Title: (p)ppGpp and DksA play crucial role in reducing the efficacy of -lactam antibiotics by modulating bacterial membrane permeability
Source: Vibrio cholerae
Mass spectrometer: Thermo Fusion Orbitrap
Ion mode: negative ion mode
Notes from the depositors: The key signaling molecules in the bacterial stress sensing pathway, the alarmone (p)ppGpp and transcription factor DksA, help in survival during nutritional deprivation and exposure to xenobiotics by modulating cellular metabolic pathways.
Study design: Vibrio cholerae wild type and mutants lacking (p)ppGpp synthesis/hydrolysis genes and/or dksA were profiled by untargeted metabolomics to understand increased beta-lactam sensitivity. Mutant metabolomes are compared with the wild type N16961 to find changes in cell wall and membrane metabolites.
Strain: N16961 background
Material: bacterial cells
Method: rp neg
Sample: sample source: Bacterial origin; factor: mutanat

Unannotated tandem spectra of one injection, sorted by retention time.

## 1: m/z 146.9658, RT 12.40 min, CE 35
strong (>30%): 61.9881

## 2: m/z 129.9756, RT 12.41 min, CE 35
strong (>30%): 61.9881

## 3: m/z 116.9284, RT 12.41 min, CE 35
strong (>30%): 99.9255 116.9282
medium (5-30%): 73.0290
weak (<5%): 75.0739

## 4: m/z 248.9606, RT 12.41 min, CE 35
strong (>30%): 112.9854
medium (5-30%): 136.9093
weak (<5%): 136.9832 92.9196 63.9871

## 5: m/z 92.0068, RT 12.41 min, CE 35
strong (>30%): 51.2217 55.9824 62.0038 76.2864 60.2443 55.4147

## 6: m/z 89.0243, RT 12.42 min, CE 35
strong (>30%): 89.0241
medium (5-30%): 52.7044 53.6740 60.4061 54.2922

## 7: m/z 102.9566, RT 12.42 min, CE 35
strong (>30%): 59.0135 86.9209 82.9014 74.0493

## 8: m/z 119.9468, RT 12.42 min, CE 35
strong (>30%): 61.9881
medium (5-30%): 52.5538 56.0290 110.6108 54.0990

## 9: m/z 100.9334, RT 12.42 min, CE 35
strong (>30%): 59.0669 84.0544 77.9917 54.8961 71.0342

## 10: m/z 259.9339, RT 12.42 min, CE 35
strong (>30%): 61.9881
medium (5-30%): 191.9458 163.9509 171.8661 175.8161 67.9912 216.8476

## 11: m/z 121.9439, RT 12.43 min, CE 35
strong (>30%): 61.9881 94.0293
medium (5-30%): 77.6671 72.1195 91.3174 61.7436 52.2145 61.7350 60.6287

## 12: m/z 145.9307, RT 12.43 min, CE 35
strong (>30%): 61.9881
medium (5-30%): 79.4981 100.9331 83.3414 120.0270 59.1325 134.4598 61.1178 123.5328 71.3369 54.6876 73.1288 63.8648
